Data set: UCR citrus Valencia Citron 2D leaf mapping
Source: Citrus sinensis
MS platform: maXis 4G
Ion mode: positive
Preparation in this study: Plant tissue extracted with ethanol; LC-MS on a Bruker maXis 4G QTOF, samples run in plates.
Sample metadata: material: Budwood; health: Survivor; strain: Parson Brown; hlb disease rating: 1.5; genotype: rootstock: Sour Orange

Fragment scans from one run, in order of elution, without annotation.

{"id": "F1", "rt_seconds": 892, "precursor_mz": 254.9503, "ions": [[169.9362,325],[175.1466,152],[201.9259,181],[213.9250,999],[221.0695,169],[231.9386,270],[236.9365,139],[244.9040,169],[250.9367,135],[254.9538,232]]}

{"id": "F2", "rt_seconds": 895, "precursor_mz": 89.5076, "ions": [[86.0069,73],[87.0046,999]]}

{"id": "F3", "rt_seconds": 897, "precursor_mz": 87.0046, "ions": [[77.9996,81],[84.9607,257],[85.0788,124],[87.0047,999]]}

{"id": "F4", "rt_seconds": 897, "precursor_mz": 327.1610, "ions": [[128.0595,96],[213.0552,197],[226.8932,94],[263.9099,99],[271.0977,118],[281.9113,125],[281.9346,90],[282.8829,88],[286.1203,96],[327.1631,999]]}

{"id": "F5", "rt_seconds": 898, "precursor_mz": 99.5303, "ions": [[86.0067,81],[87.0042,999],[88.0056,42],[89.0030,59],[90.9466,112],[95.0122,101],[96.0097,644],[97.0269,46],[98.0052,51]]}

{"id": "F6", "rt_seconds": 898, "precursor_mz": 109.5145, "ions": [[77.9993,113],[86.0071,187],[87.0044,999],[88.0048,85],[90.9485,117],[95.0106,90],[96.0095,599],[97.0096,113],[99.0131,75],[99.9485,278]]}

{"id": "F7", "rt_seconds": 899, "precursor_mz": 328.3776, "ions": [[181.0655,305],[213.0541,371],[227.0714,233],[229.0588,269],[241.0445,634],[245.8916,353],[263.9071,999],[281.9166,515],[282.9159,347],[302.9068,251]]}

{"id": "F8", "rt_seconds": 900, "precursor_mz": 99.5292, "ions": [[77.9993,66],[86.0076,97],[87.0043,999],[88.0038,104],[88.0227,102],[90.9472,68],[95.0117,49],[96.0096,564]]}

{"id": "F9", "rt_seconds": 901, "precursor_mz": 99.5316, "ions": [[86.0064,93],[87.0045,999],[88.0038,127],[88.0286,50],[90.9476,220],[95.0127,98],[96.0104,786],[97.0097,122]]}

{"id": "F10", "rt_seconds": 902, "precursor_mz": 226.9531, "ions": [[74.9534,296],[91.0551,312],[128.9485,379],[136.9521,279],[163.9412,579],[174.9882,308],[175.0391,266],[181.9545,828],[186.9563,999],[204.9684,500]]}
